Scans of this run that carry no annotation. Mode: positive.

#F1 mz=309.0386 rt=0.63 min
88.9919 <28>, 113.0597 <102>, 116.9661 <54>, 130.9819 <205>
131.0704 <95>, 155.0036 <110>, 157.0194 <29>, 158.9964 <35>
161.0141 <23>, 165.0569 <29>, 168.9811 <41>, 173.0122 <228>
175.0284 <54>, 182.9967 <57>, 186.9913 <172>, 191.0250 <31>
196.9923 <84>, 201.0069 <190>, 205.0019 <100>, 219.0177 <345>
220.0246 <23>, 224.9881 <54>, 226.9902 <66>, 230.9849 <30>
237.0282 <81>, 244.9734 <40>, 244.9967 <651>, 246.0004 <67>
248.9957 <23>, 250.9663 <126>, 262.9681 <27>, 263.0071 <999>
264.0152 <86>, 268.0126 <37>, 268.9813 <65>, 281.0179 <40>

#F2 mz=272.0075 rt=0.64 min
116.0721 <95>, 122.9765 <44>, 137.0241 <42>, 139.0044 <127>
139.0405 <40>, 140.9877 <248>, 153.0197 <69>, 155.0021 <206>
158.9965 <660>, 161.0133 <45>, 168.9832 <116>, 173.0148 <366>
177.0067 <220>, 182.0148 <48>, 185.0289 <44>, 186.9913 <999>
189.0149 <47>, 201.0073 <237>, 205.0021 <609>, 205.0315 <82>
207.0245 <183>, 210.0106 <233>, 212.9740 <121>, 218.9907 <119>
219.0177 <362>, 228.0215 <89>, 230.9813 <577>, 231.0047 <41>
233.0039 <307>, 237.0311 <85>, 244.9968 <402>, 248.9916 <355>
254.0010 <92>, 263.0072 <496>, 267.0059 <111>, 272.0103 <45>

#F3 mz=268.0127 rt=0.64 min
80.9452 <63>, 88.9911 <66>, 116.9662 <310>, 129.9856 <59>
130.9819 <735>, 136.0618 <60>, 140.9877 <56>, 147.0439 <63>
155.0016 <387>, 157.0175 <52>, 158.9967 <130>, 161.0123 <62>
168.9809 <86>, 173.0122 <737>, 175.0281 <145>, 182.9992 <147>
186.9913 <461>, 191.0226 <99>, 196.9924 <250>, 201.0070 <430>
204.1019 <84>, 205.0019 <253>, 205.1054 <93>, 219.0177 <651>
220.0210 <50>, 224.9913 <84>, 226.9862 <90>, 230.9810 <55>
236.9507 <49>, 237.0282 <176>, 244.9967 <820>, 246.0000 <78>
248.9914 <58>, 250.9664 <189>, 263.0071 <999>, 264.0106 <117>

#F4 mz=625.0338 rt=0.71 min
81.0190 <37>, 96.9584 <262>, 190.9655 <313>, 197.0123 <66>
208.9767 <616>, 213.2118 <42>, 222.9888 <713>, 226.9872 <51>
234.9549 <78>, 241.0005 <619>, 248.9682 <357>, 252.9667 <70>
266.9786 <999>, 284.9888 <747>, 316.9997 <71>, 335.0082 <61>
365.0219 <80>, 375.0065 <59>, 378.9940 <53>, 393.0159 <63>
418.9972 <195>, 422.9884 <54>, 436.9999 <626>, 438.0082 <60>
455.0113 <52>

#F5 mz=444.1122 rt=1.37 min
85.0293 <28>, 99.9671 <33>, 161.0139 <42>, 180.0680 <63>
196.0451 <124>, 208.0607 <999>, 209.0665 <68>, 219.0215 <138>
237.0329 <136>, 260.7680 <41>, 269.0634 <43>, 273.0318 <44>
282.0655 <140>, 291.0409 <52>, 344.0027 <38>, 399.0659 <62>
417.0771 <126>, 431.1284 <41>

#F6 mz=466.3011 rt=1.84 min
81.0343 <17>, 137.0250 <81>, 138.9303 <19>, 139.0402 <30>
140.0699 <136>, 166.0510 <22>, 230.0707 <21>, 232.8959 <18>
242.8853 <18>, 260.1562 <18>, 315.9150 <18>, 354.0074 <17>
466.3000 <999>

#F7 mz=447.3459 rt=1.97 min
137.0488 <47>, 153.0545 <64>, 166.0500 <123>, 168.0667 <25>
181.0397 <114>, 194.0477 <125>, 196.0605 <665>, 197.0669 <34>
224.0555 <999>, 225.0601 <81>, 242.0662 <221>, 287.0256 <36>
287.0545 <673>

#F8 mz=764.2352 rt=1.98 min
85.0285 <53>, 97.0284 <21>, 110.0600 <33>, 122.0599 <21>
123.0440 <32>, 138.0549 <44>, 166.0499 <913>, 167.0534 <75>
194.0448 <999>, 195.0483 <103>, 212.0553 <653>, 213.0588 <73>
294.0277 <23>

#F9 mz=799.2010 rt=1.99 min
169.0471 <27>, 185.0421 <869>, 186.0456 <65>, 190.0474 <21>
191.0552 <142>, 203.0526 <178>, 209.9849 <26>, 218.0423 <42>
231.0476 <496>, 232.0511 <42>, 246.0373 <29>, 266.9822 <21>
396.0903 <155>, 397.0938 <32>, 409.0983 <29>, 426.1008 <999>
427.1040 <214>, 428.1084 <22>

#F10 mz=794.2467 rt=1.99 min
85.0285 <25>, 137.0471 <33>, 153.0544 <43>, 166.0499 <170>
181.0368 <101>, 194.0448 <190>, 196.0603 <611>, 197.0638 <63>
212.0553 <114>, 224.0553 <999>, 225.0592 <130>, 242.0658 <488>
243.0690 <59>

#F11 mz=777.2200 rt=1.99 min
95.0491 <26>, 110.0600 <41>, 122.0600 <25>, 123.0440 <45>
137.0471 <48>, 138.0550 <44>, 153.0545 <55>, 166.0499 <882>
167.0534 <77>, 179.0576 <21>, 181.0369 <123>, 194.0448 <999>
195.0483 <112>, 196.0605 <591>, 197.0638 <67>, 212.0554 <368>
213.0588 <40>, 224.0554 <937>, 225.0592 <120>, 242.0658 <201>
243.0691 <26>

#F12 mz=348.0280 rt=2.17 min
90.9477 <82>, 95.0492 <76>, 99.9482 <59>, 128.9635 <105>
136.0394 <63>, 146.9740 <48>, 147.0441 <79>, 151.9795 <151>
155.9746 <53>, 164.0344 <128>, 169.9925 <52>, 181.9900 <341>
200.0004 <57>, 205.0062 <43>, 209.9850 <999>, 210.9875 <131>
212.0013 <149>, 212.9852 <116>, 221.9853 <213>, 225.9798 <83>
227.9968 <57>, 230.9947 <77>, 237.9797 <214>, 239.9961 <408>
241.0015 <55>, 243.9789 <88>, 250.0023 <60>, 255.9904 <431>
256.9929 <49>, 265.9744 <393>, 266.9774 <64>, 268.0166 <50>
283.9848 <99>, 285.9859 <93>, 307.0006 <213>, 325.0121 <146>

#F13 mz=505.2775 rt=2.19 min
84.0815 <40>, 89.0598 <187>, 98.0973 <45>, 110.0981 <31>
112.1135 <29>, 119.0502 <24>, 133.0875 <153>, 137.0612 <48>
153.1040 <102>, 184.1466 <40>, 198.1633 <33>, 241.3019 <25>
265.0857 <392>, 266.0932 <99>, 271.1075 <999>, 382.9599 <29>
419.2023 <95>, 448.2294 <47>, 450.2433 <93>, 459.2918 <31>
462.2389 <323>, 463.2490 <49>, 505.2809 <722>

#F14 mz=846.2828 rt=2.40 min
84.8639 <26>, 95.0111 <55>, 96.0187 <47>, 97.0268 <36>
113.0218 <57>, 114.0482 <25>, 125.0218 <32>, 127.0385 <49>
141.0532 <89>, 157.0491 <110>, 169.0485 <78>, 185.0419 <250>
186.0495 <36>, 190.9031 <24>, 200.0336 <40>, 231.0476 <205>
293.2697 <25>, 315.0529 <86>, 379.0873 <999>, 380.0904 <198>
410.1126 <157>, 460.2238 <78>, 560.9235 <31>

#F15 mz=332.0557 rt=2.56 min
84.9598 <913>, 102.9703 <152>, 120.9809 <41>, 240.0179 <100>
250.0020 <78>, 258.0281 <57>, 268.0127 <999>, 269.0159 <127>
286.0231 <403>, 287.0267 <50>

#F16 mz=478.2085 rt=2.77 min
85.0286 <191>, 97.0294 <62>, 107.0491 <407>, 127.0404 <68>
131.0507 <69>, 145.0543 <26>, 145.0667 <153>, 157.0662 <43>
169.0669 <21>, 251.1063 <105>, 263.1076 <132>, 272.0914 <447>
281.1200 <30>, 300.0863 <203>, 302.0459 <72>, 317.0316 <48>
317.0652 <999>, 318.0738 <142>, 318.1049 <31>, 447.3545 <50>
447.7444 <25>

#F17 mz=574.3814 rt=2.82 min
117.0911 <486>, 135.9883 <44>, 140.0682 <999>, 175.1350 <170>
184.2136 <47>, 185.9698 <44>, 367.2687 <392>, 379.7530 <56>
482.7504 <58>

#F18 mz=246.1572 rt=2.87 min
124.0870 <101>, 178.1203 <217>, 179.1241 <23>, 205.1313 <999>
206.1348 <149>

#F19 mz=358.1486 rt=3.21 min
90.9776 <70>, 149.1807 <32>, 155.0331 <50>, 206.9316 <103>
211.0615 <186>, 224.9432 <59>, 255.0888 <535>, 256.0902 <74>
311.1524 <999>, 312.1563 <223>, 313.1293 <35>, 336.8947 <43>

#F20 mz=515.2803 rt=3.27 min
75.0629 <47>, 89.0552 <47>, 89.0604 <89>, 95.9832 <47>
109.0294 <46>, 127.0407 <47>, 140.0692 <71>, 145.0302 <221>
147.0461 <236>, 148.0492 <57>, 169.0152 <92>, 170.0181 <67>
177.0549 <999>, 178.0592 <70>, 353.2308 <998>, 354.1988 <70>
354.2405 <260>, 359.4184 <57>, 515.2817 <573>

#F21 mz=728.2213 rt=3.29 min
119.0502 <50>, 122.9179 <25>, 136.0411 <116>, 145.0664 <41>
147.0443 <999>, 148.0489 <79>, 154.0502 <711>, 164.9709 <27>
173.0620 <34>, 177.0564 <28>, 178.0515 <36>, 182.0467 <55>
191.0728 <121>, 207.0677 <49>, 210.0435 <33>, 219.0685 <47>
227.9944 <27>, 277.0754 <161>, 553.3426 <30>

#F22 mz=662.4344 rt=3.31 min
85.0295 <27>, 99.0816 <32>, 101.0971 <34>, 115.0756 <86>
117.0911 <999>, 118.0945 <69>, 175.1330 <458>, 176.1386 <54>
233.1747 <172>, 234.1820 <27>, 251.1898 <36>, 291.2213 <39>
309.2271 <56>, 447.3478 <88>, 448.3560 <22>, 483.3527 <146>
484.3547 <48>

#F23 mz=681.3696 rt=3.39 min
89.0601 <44>, 214.1309 <37>, 447.2935 <547>, 448.3055 <164>
519.3127 <726>, 520.3307 <182>, 609.3458 <383>, 610.3575 <130>
681.3669 <999>

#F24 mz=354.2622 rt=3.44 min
80.9489 <204>, 84.9602 <72>, 87.0447 <67>, 90.9778 <66>
124.0880 <110>, 137.0616 <369>, 140.0697 <57>, 145.0880 <229>
147.0455 <80>, 218.8705 <52>, 230.1436 <250>, 236.1722 <57>
248.9050 <73>, 308.9057 <260>, 354.2630 <999>

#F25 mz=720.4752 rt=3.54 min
99.0815 <52>, 101.0967 <22>, 115.0754 <104>, 117.0911 <999>
118.0958 <58>, 175.1330 <454>, 176.1394 <53>, 233.1747 <213>
234.1815 <23>, 251.1884 <22>, 291.2207 <50>, 447.3491 <82>
541.4028 <45>

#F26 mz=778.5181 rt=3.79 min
86.0970 <80>, 97.0529 <25>, 99.0817 <27>, 115.0767 <116>
117.0911 <999>, 118.0952 <46>, 125.0011 <31>, 146.9836 <47>
147.0457 <52>, 175.1332 <377>, 184.0736 <534>, 233.1787 <129>
310.6693 <26>, 365.2810 <28>, 420.1138 <31>, 447.3551 <130>
662.4599 <30>, 721.4885 <38>

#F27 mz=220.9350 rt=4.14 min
80.0022 <20>, 82.9823 <21>, 84.9605 <33>, 87.0450 <27>
90.9768 <999>, 91.0552 <99>, 95.0864 <23>, 98.9762 <35>
111.9703 <32>, 116.0030 <38>, 119.0492 <403>, 134.0133 <30>
135.0456 <113>, 139.9644 <37>, 163.0395 <349>, 163.0771 <98>
174.9869 <26>, 176.9824 <28>, 178.1228 <494>, 188.0051 <31>
198.9797 <25>

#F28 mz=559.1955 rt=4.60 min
78.0000 <34>, 105.0707 <65>, 107.0502 <141>, 133.0664 <203>
149.0614 <68>, 161.0598 <999>, 162.0650 <147>, 163.0771 <38>
191.0728 <155>, 193.0858 <554>, 200.1417 <33>, 220.9408 <32>
278.7446 <35>, 288.9241 <38>, 343.3898 <31>, 395.1536 <139>
396.1516 <35>, 400.1310 <36>, 402.4887 <30>

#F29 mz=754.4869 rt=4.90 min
147.0460 <39>, 184.0736 <128>, 437.1106 <33>, 437.1935 <999>
438.1968 <318>, 439.2076 <32>

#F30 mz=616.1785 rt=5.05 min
313.2790 <27>, 498.1496 <105>, 499.1523 <55>, 543.1507 <12>
557.0827 <25>, 557.1636 <480>, 558.1670 <213>, 559.1793 <30>
616.1777 <999>

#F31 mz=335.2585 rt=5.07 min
79.0545 <342>, 81.0701 <999>, 82.0741 <57>, 83.0858 <163>
85.0653 <36>, 91.0553 <141>, 93.0700 <621>, 95.0856 <973>
96.0899 <61>, 97.1020 <65>, 105.0699 <161>, 107.0856 <392>
109.0657 <28>, 109.1013 <460>, 110.1055 <30>, 117.0712 <57>
119.0857 <176>, 121.1013 <357>, 122.1057 <31>, 123.0819 <52>
123.1167 <166>, 131.0857 <144>, 133.1013 <150>, 135.1169 <295>
137.1344 <58>, 145.1030 <110>, 147.1169 <118>, 149.1328 <128>
159.1186 <57>, 161.1327 <100>, 163.1507 <54>, 173.1348 <82>
187.1495 <40>, 225.0772 <73>, 243.2111 <89>, 261.2209 <122>

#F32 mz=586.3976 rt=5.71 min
89.0607 <49>, 93.0704 <30>, 95.0863 <33>, 103.0401 <46>
107.0865 <39>, 121.1025 <42>, 133.0876 <36>, 173.1348 <34>
175.1144 <47>, 189.1274 <65>, 201.1293 <27>, 217.1227 <137>
235.1330 <480>, 236.1362 <89>, 242.1060 <36>, 245.1207 <51>
263.1277 <364>, 264.1355 <68>, 280.1545 <93>, 281.1377 <999>
282.1408 <176>, 299.1531 <54>, 337.2005 <217>, 338.2038 <59>
354.2355 <42>, 421.2570 <102>, 422.2656 <43>, 447.3480 <62>

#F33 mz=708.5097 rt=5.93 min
81.0700 <26>, 95.0855 <34>, 102.0676 <32>, 117.0910 <25>
134.9817 <125>, 146.0939 <23>, 327.0776 <124>, 328.0815 <42>
383.1408 <290>, 384.1442 <137>, 385.1466 <23>, 439.2033 <541>
440.2066 <274>, 441.2097 <59>, 447.3460 <22>, 495.2659 <999>
496.2691 <603>, 497.2727 <159>, 551.3284 <490>, 552.3318 <355>
553.3347 <111>, 575.5032 <26>, 578.5219 <67>, 579.5277 <38>
597.4856 <120>, 598.4890 <35>, 607.3912 <469>, 608.3946 <408>
609.3976 <118>, 610.3989 <21>, 663.4538 <340>, 664.4574 <289>
665.4601 <99>

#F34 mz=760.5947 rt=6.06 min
86.0966 <105>, 125.0000 <52>, 184.0735 <999>, 185.0770 <122>
186.0779 <26>, 283.1180 <25>

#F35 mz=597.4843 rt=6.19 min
81.0701 <28>, 95.0856 <28>, 107.0491 <96>, 121.0649 <34>
150.0914 <60>, 163.1118 <167>, 164.1154 <21>, 165.1276 <90>
168.1019 <59>, 190.1227 <256>, 191.1264 <37>, 192.1384 <461>
193.1418 <69>, 218.1177 <120>, 219.1206 <21>, 236.1281 <206>
237.1318 <31>, 238.1438 <34>, 254.1384 <26>, 264.1229 <999>
265.1262 <169>, 282.1332 <683>, 283.1367 <123>, 338.1960 <128>
339.1996 <24>, 447.3472 <57>

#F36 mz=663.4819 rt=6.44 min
80.0546 <42>, 87.0442 <22>, 89.0606 <21>, 102.0675 <39>
117.0334 <48>, 117.0910 <38>, 124.0808 <31>, 133.0857 <25>
145.0285 <309>, 146.0316 <23>, 146.0939 <22>, 177.0547 <999>
178.0581 <112>, 327.0784 <50>, 383.1412 <69>, 439.2031 <80>
440.2059 <28>, 495.2660 <86>, 496.2686 <27>, 551.3284 <62>
552.3386 <32>, 607.3915 <26>

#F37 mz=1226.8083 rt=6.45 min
203.1067 <134>, 217.1590 <24>, 219.1019 <37>, 219.1746 <72>
259.1692 <999>, 260.1725 <158>

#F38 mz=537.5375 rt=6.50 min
254.2500 <21>, 281.2945 <308>, 282.2493 <51>, 282.2833 <999>
283.2822 <224>, 299.3051 <249>, 300.3129 <61>, 537.5452 <59>

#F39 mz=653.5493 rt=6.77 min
107.0503 <75>, 121.0664 <31>, 150.0914 <61>, 163.1141 <159>
164.1169 <21>, 165.1276 <78>, 168.1049 <56>, 190.1226 <252>
191.1290 <43>, 192.1383 <483>, 193.1417 <59>, 218.1177 <91>
236.1281 <164>, 237.1354 <31>, 238.1445 <38>, 254.1422 <25>
262.1121 <26>, 263.1148 <24>, 264.0832 <32>, 264.1228 <999>
265.1263 <170>, 282.0900 <24>, 282.1332 <720>, 283.1367 <133>
447.3461 <58>

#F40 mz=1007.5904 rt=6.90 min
81.0707 <44>, 85.0293 <33>, 89.0603 <26>, 95.0861 <27>
97.0291 <47>, 101.0718 <26>, 109.0290 <25>, 127.0401 <29>
133.0871 <33>, 225.0493 <22>, 314.1768 <40>, 328.9377 <24>
342.1752 <34>, 347.0992 <38>, 404.1790 <28>, 405.1423 <89>
406.1859 <161>, 461.1307 <34>, 521.3146 <39>, 607.5590 <27>
659.3727 <48>, 660.3726 <39>, 672.8181 <24>, 683.3574 <222>
684.3712 <77>, 777.5698 <31>, 939.6031 <999>, 940.6053 <695>
941.6288 <135>

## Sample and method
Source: Zea mays
Mass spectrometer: Q-Exactive
Preparation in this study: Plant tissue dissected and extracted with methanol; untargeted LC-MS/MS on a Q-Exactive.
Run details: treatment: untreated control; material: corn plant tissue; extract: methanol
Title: Corn-Bacillus Interaction V
Repository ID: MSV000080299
